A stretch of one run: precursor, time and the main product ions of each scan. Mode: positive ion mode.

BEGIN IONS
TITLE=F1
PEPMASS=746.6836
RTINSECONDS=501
121.036 1
123.016 2
181.064 1
189.067 2
259.114 2
267.116 1
293.153 1
329.148 2
585.556 1
613.586 2
625.597 1
627.610 6
628.617 2
704.637 5
705.642 2
706.620 2
743.621 3
743.660 5
743.719 2
744.668 8
744.730 5
746.683 100
END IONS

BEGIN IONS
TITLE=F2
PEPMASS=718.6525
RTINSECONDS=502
123.017 2
149.109 1
197.058 3
235.117 2
253.131 1
295.101 2
329.151 3
335.206 1
557.529 4
599.574 14
600.577 4
607.393 1
656.603 1
676.603 6
715.568 2
715.624 3
715.687 2
716.447 1
716.552 2
716.636 9
718.650 100
END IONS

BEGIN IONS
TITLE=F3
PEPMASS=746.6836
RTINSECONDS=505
189.073 2
196.085 1
281.119 1
293.118 2
381.183 2
437.205 1
613.591 3
627.607 8
628.610 3
704.645 2
705.641 2
706.628 1
707.644 1
743.625 3
743.723 2
744.680 9
746.684 100
END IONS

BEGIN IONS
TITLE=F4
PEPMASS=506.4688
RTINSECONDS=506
123.016 3
181.062 1
193.064 1
209.057 1
210.112 1
249.099 1
322.248 1
335.172 1
364.299 1
433.366 1
434.374 4
435.378 1
437.187 1
449.246 1
503.260 1
503.375 1
503.426 1
504.450 1
506.470 100
END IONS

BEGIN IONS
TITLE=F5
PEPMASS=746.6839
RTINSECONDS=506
211.077 1
265.090 1
585.549 1
613.598 2
627.606 8
628.608 4
682.680 1
704.635 4
706.612 1
743.555 2
743.611 2
743.654 2
743.689 2
744.667 9
746.682 100
END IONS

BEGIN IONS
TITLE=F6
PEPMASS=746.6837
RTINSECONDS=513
105.042 2
323.135 2
409.213 2
613.585 2
627.605 6
628.597 2
685.585 1
704.634 2
743.628 3
743.712 4
744.671 8
746.683 100
END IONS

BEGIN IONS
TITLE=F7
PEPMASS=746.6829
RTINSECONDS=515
111.087 2
193.064 1
255.110 1
450.304 1
627.612 7
628.615 2
704.634 2
705.639 1
743.639 2
743.693 2
744.669 8
744.716 6
746.682 100
END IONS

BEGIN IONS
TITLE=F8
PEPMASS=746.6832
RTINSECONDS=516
121.037 1
123.015 1
151.048 1
158.941 2
177.069 1
193.101 1
237.097 2
613.593 1
627.607 5
628.601 3
683.654 1
704.642 2
743.639 2
743.714 3
744.663 8
746.682 100
END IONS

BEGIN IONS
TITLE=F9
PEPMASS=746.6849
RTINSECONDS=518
135.090 2
158.941 2
181.064 2
189.074 2
195.079 2
197.062 2
283.125 2
369.183 2
627.604 5
628.601 3
704.637 2
743.370 2
743.637 2
743.720 3
744.668 9
744.729 7
746.683 100
END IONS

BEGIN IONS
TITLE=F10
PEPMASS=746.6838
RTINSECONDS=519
123.016 2
132.964 1
197.056 2
253.090 2
255.105 2
613.596 1
627.607 5
628.608 3
629.619 1
704.636 2
705.644 2
743.634 3
744.669 9
746.682 100
END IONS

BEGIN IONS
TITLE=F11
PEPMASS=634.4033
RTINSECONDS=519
105.043 7
123.014 4
209.065 4
210.130 10
224.149 4
225.059 45
232.116 8
239.072 7
293.129 4
312.168 4
329.149 7
352.165 42
353.167 7
366.177 12
479.269 23
480.274 13
631.459 4
631.575 4
632.393 4
632.614 38
634.406 100
END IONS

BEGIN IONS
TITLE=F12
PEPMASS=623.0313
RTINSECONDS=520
269.925 4
289.933 7
290.918 4
291.928 4
311.940 4
329.949 4
331.944 15
333.939 5
349.956 3
351.953 6
352.943 4
353.946 4
373.959 5
393.965 17
395.964 4
411.980 4
413.973 8
415.964 14
455.982 19
457.983 4
475.991 22
477.985 36
478.973 4
540.003 79
541.007 11
558.014 26
619.592 4
623.031 100
END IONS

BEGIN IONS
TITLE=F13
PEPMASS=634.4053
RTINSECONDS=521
123.017 4
124.995 7
156.116 7
163.052 4
179.047 4
181.062 4
193.064 4
210.130 10
225.057 34
226.058 5
232.112 7
233.113 3
237.095 4
239.072 8
321.123 3
352.165 40
353.170 5
366.182 8
479.270 31
480.271 8
631.477 4
631.606 9
632.545 4
632.607 42
634.403 100
END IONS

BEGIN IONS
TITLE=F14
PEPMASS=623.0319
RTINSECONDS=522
269.926 4
287.939 4
289.933 7
290.916 4
291.928 5
331.945 13
333.944 4
349.959 4
351.953 9
353.946 6
393.961 17
395.958 4
413.972 15
415.968 13
455.982 17
456.987 5
475.991 19
477.986 44
478.978 5
540.003 83
541.007 10
558.017 30
619.601 5
620.583 4
621.394 4
623.031 100
END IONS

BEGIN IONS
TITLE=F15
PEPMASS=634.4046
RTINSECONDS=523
90.945 4
124.995 5
207.077 4
210.131 13
223.078 5
224.149 5
225.057 44
226.062 4
232.116 4
239.075 6
352.169 31
353.170 8
365.196 4
366.182 11
367.181 5
437.233 4
479.267 28
480.271 11
481.274 4
532.362 5
631.440 6
631.590 8
632.388 4
632.612 46
634.404 100
END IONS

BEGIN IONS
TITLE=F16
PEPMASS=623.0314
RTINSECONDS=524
290.915 4
329.951 5
331.946 9
333.941 4
351.952 8
353.948 5
371.956 4
373.957 4
393.962 18
395.959 4
413.971 13
415.967 10
455.986 16
457.982 5
475.991 23
477.987 36
478.988 5
540.005 76
541.005 12
558.017 25
619.597 6
623.032 100
END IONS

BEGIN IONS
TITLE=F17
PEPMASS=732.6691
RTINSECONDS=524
160.997 1
195.081 1
237.094 1
369.189 1
370.196 1
571.549 2
599.565 1
612.576 2
613.590 6
614.601 1
690.619 3
691.624 2
729.565 2
729.637 2
729.682 2
729.726 2
730.341 2
730.652 9
730.719 4
732.668 100
END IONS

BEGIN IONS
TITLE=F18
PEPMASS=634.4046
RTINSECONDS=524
179.045 5
195.079 4
210.134 15
211.133 4
224.147 8
225.057 49
226.060 4
232.116 7
239.075 21
250.132 3
251.113 3
352.165 35
353.175 8
366.180 12
367.194 4
369.180 3
479.272 23
631.323 5
631.442 4
631.522 4
631.579 7
632.396 4
632.611 46
634.404 100
END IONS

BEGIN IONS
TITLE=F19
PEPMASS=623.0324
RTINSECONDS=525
125.967 4
269.930 4
287.940 5
289.931 6
309.942 3
329.952 4
331.945 14
333.941 5
351.954 6
352.934 4
393.963 23
411.978 4
413.973 16
415.968 13
455.984 17
457.980 7
475.989 18
477.984 32
540.005 79
541.008 11
558.016 23
619.595 4
623.031 100
END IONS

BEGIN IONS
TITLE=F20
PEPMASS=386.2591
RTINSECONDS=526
123.018 7
255.106 14
384.243 4
386.259 100
END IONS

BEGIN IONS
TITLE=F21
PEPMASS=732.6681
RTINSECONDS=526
197.061 2
237.100 1
329.146 1
351.172 1
572.555 1
612.583 1
613.589 7
614.594 4
615.604 1
668.632 1
688.465 1
690.614 3
692.626 2
729.544 1
729.612 1
730.652 6
730.725 3
732.667 100
END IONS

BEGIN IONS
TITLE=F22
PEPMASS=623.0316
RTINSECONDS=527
269.927 4
287.936 4
289.932 5
290.916 5
329.953 3
331.945 13
333.943 3
351.952 10
353.949 4
373.955 4
393.964 18
395.964 4
413.972 16
415.967 10
455.984 11
457.976 4
475.990 21
477.985 28
478.983 4
540.005 79
541.007 12
558.015 25
559.010 4
619.595 5
620.601 6
623.032 100
END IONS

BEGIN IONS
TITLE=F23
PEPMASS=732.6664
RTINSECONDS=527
158.092 1
221.102 1
237.095 2
385.178 1
427.227 1
599.571 1
611.579 1
613.595 9
614.593 3
690.622 2
729.610 1
729.674 1
730.650 8
730.721 3
732.668 100
END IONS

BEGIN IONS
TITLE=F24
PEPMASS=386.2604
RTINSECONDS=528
101.041 5
123.018 10
149.075 6
179.048 7
197.064 6
237.093 7
255.108 14
384.250 6
386.258 100
END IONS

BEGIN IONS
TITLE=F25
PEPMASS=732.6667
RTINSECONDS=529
105.040 1
122.068 1
181.065 1
269.123 1
329.143 2
613.591 7
614.593 3
690.634 2
691.622 1
692.643 2
729.604 2
729.639 2
730.579 1
730.649 8
730.729 3
732.667 100
END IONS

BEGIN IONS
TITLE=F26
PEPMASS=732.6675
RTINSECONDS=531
105.041 1
123.020 2
158.940 1
197.060 2
237.094 1
255.103 2
307.141 2
571.534 2
611.577 1
613.590 8
614.602 3
690.624 2
729.639 1
729.722 1
730.316 1
730.657 7
730.719 3
732.668 100
END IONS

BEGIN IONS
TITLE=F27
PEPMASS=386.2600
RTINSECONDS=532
123.016 5
132.962 5
181.069 6
183.044 6
197.058 6
255.109 12
384.270 5
386.259 100
END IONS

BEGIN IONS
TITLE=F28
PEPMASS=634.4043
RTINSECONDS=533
105.043 4
209.061 3
210.132 9
223.072 3
225.058 29
226.061 4
226.933 3
232.118 5
239.075 14
329.146 7
352.165 42
365.207 3
366.182 11
367.178 4
479.269 30
480.285 5
631.326 3
631.448 5
631.528 3
631.600 4
632.614 46
634.404 100
END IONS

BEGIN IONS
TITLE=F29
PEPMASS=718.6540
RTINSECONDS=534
105.041 2
122.070 2
177.064 2
193.063 2
226.936 2
253.127 1
255.105 1
260.058 1
307.139 2
400.278 2
557.528 3
599.570 13
600.583 8
647.569 2
676.606 5
677.602 2
715.621 3
715.658 3
716.634 8
718.652 100
END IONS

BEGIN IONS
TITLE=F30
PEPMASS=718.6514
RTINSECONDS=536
105.042 3
122.068 1
123.017 2
197.067 2
237.096 2
255.106 1
265.093 2
353.196 2
400.276 2
557.530 4
599.578 15
599.651 2
600.576 5
607.389 2
647.552 2
676.597 5
677.613 2
715.605 2
715.675 2
716.518 2
716.570 2
716.638 9
716.708 5
718.651 100
END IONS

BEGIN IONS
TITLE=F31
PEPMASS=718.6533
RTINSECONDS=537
329.151 2
557.529 4
599.577 13
600.580 6
669.410 2
676.608 6
715.653 2
716.550 2
716.634 10
718.654 100
END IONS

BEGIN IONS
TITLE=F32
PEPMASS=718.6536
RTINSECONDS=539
123.015 1
181.063 1
329.145 2
400.276 2
557.527 4
599.577 13
600.581 5
647.563 2
648.567 1
676.614 2
715.555 2
715.627 3
715.670 3
716.659 8
718.651 100
END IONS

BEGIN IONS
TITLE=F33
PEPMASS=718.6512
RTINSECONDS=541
123.014 1
181.060 1
197.060 2
209.063 1
226.936 3
329.141 2
551.331 1
557.526 4
558.532 1
597.571 1
599.579 14
600.581 5
601.582 1
676.615 2
677.595 2
678.612 1
702.401 1
715.542 2
715.624 3
715.684 2
716.538 2
716.638 6
716.701 4
718.653 100
END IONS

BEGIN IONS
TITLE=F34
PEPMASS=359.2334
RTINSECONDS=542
333.146 5
359.232 100
END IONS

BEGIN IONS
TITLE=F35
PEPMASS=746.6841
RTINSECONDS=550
123.015 2
181.064 2
197.054 1
197.097 1
211.078 1
585.554 1
627.606 7
628.602 2
704.639 3
705.636 2
709.381 16
710.382 5
711.374 1
743.632 3
743.720 2
744.672 5
746.683 100
END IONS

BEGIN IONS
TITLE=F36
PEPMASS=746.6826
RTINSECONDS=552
123.016 2
163.055 1
195.085 1
197.062 2
226.933 1
613.577 1
627.611 8
628.609 6
629.601 1
704.640 2
706.622 1
709.381 13
710.384 5
711.378 2
743.617 2
743.727 4
744.677 9
746.682 100
END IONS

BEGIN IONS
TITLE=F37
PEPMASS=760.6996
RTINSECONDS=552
101.043 6
105.041 3
147.041 2
151.051 2
281.038 2
313.138 2
313.206 2
329.127 2
355.062 2
641.623 3
642.630 3
757.659 3
758.384 2
758.686 15
760.700 100
END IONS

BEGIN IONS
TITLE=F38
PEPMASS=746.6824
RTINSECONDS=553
137.032 2
181.063 2
197.059 1
226.940 2
237.092 3
325.117 1
358.310 1
613.591 2
627.611 6
628.616 4
704.627 2
709.378 27
710.389 8
711.378 3
743.675 2
743.725 3
744.447 1
744.671 7
744.740 4
746.682 100
END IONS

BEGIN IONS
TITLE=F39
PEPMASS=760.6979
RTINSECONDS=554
101.043 6
109.072 2
149.023 2
197.059 3
226.931 3
299.055 3
329.147 2
359.022 3
400.275 2
429.081 2
641.629 7
642.629 4
696.667 2
718.642 3
720.627 3
757.666 6
757.721 4
758.662 13
760.698 100
END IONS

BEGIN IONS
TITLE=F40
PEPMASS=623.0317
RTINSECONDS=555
125.965 4
269.925 4
289.930 4
290.918 5
291.930 4
329.951 5
331.944 12
333.940 4
351.951 7
352.937 4
353.948 4
354.930 3
373.958 5
391.967 5
393.964 24
395.961 5
413.971 16
415.966 13
455.982 18
457.979 5
475.991 21
477.985 37
478.982 6
540.005 84
541.009 10
558.016 31
623.033 100
END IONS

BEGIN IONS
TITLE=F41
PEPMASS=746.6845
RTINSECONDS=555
255.107 2
627.608 7
628.610 2
629.610 2
704.636 3
705.635 1
709.381 21
710.386 9
711.387 4
743.604 1
743.676 2
743.723 3
744.613 2
744.665 9
746.684 100
END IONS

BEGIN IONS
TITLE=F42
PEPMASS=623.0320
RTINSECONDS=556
125.966 4
289.930 6
290.916 5
291.925 5
331.946 13
333.939 5
351.953 8
353.948 5
373.959 4
391.967 4
393.964 22
413.970 12
415.970 12
455.985 22
457.979 7
475.989 23
477.986 35
478.986 5
540.004 91
541.007 12
558.017 33
559.018 4
623.032 100
END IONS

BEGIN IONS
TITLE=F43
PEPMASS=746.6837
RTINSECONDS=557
123.017 1
209.060 1
627.608 6
628.611 3
629.601 1
704.640 2
709.382 38
710.385 11
711.380 7
743.642 3
744.595 1
744.671 5
744.728 4
746.683 100
END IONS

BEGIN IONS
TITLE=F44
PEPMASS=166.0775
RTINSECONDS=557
83.030 11
107.033 16
123.063 5
124.061 100
125.047 12
125.062 14
147.068 5
148.062 10
166.080 8
END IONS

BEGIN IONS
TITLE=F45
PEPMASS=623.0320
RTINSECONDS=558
125.966 4
269.924 4
289.931 5
290.914 4
329.949 4
331.945 11
333.940 4
351.952 7
353.948 4
391.970 4
393.964 19
413.971 13
415.966 12
455.983 17
457.980 6
475.991 19
477.987 32
540.004 82
541.005 11
558.015 29
623.032 100
END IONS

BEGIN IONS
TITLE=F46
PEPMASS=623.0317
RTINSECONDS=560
125.965 4
269.923 4
289.932 6
291.929 4
311.936 4
329.948 5
331.945 10
351.952 7
353.946 4
373.958 4
393.964 20
395.961 4
413.971 12
415.966 12
455.984 18
457.977 5
475.991 17
477.985 33
478.982 4
540.004 87
541.008 9
558.016 29
559.016 4
623.032 100
END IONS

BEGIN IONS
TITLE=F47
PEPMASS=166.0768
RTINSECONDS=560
83.029 10
106.036 4
107.032 9
108.030 4
121.062 3
123.063 5
124.060 100
125.058 5
148.062 12
164.096 3
166.075 4
END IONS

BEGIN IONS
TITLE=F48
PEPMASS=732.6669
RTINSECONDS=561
105.041 2
226.935 3
571.541 2
610.634 1
613.599 6
614.597 1
669.652 2
690.622 2
691.622 2
729.577 1
729.634 2
729.699 2
730.649 5
730.720 4
732.668 100
END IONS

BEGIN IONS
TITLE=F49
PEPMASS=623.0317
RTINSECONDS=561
274.921 4
289.931 6
291.927 4
329.948 5
331.944 13
333.939 4
351.952 8
352.936 4
353.949 5
373.959 4
393.964 24
395.960 5
413.972 14
415.965 12
455.983 18
457.979 6
475.990 22
477.986 38
478.986 4
540.004 92
541.006 9
558.016 32
623.032 100
END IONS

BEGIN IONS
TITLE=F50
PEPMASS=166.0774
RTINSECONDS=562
83.028 15
106.039 5
107.032 7
109.048 3
121.060 6
122.047 3
123.065 14
124.061 100
125.063 16
136.061 4
147.069 3
148.064 8
149.056 6
166.074 3
END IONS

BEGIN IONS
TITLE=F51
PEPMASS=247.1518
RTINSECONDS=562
83.030 4
107.033 6
124.060 100
125.063 5
148.063 28
149.064 4
165.093 11
189.094 6
202.111 3
204.114 3
206.119 6
END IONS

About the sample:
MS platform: impact HD
Sample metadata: run type: pooled QC
Project: Moorena bouillonii extracts
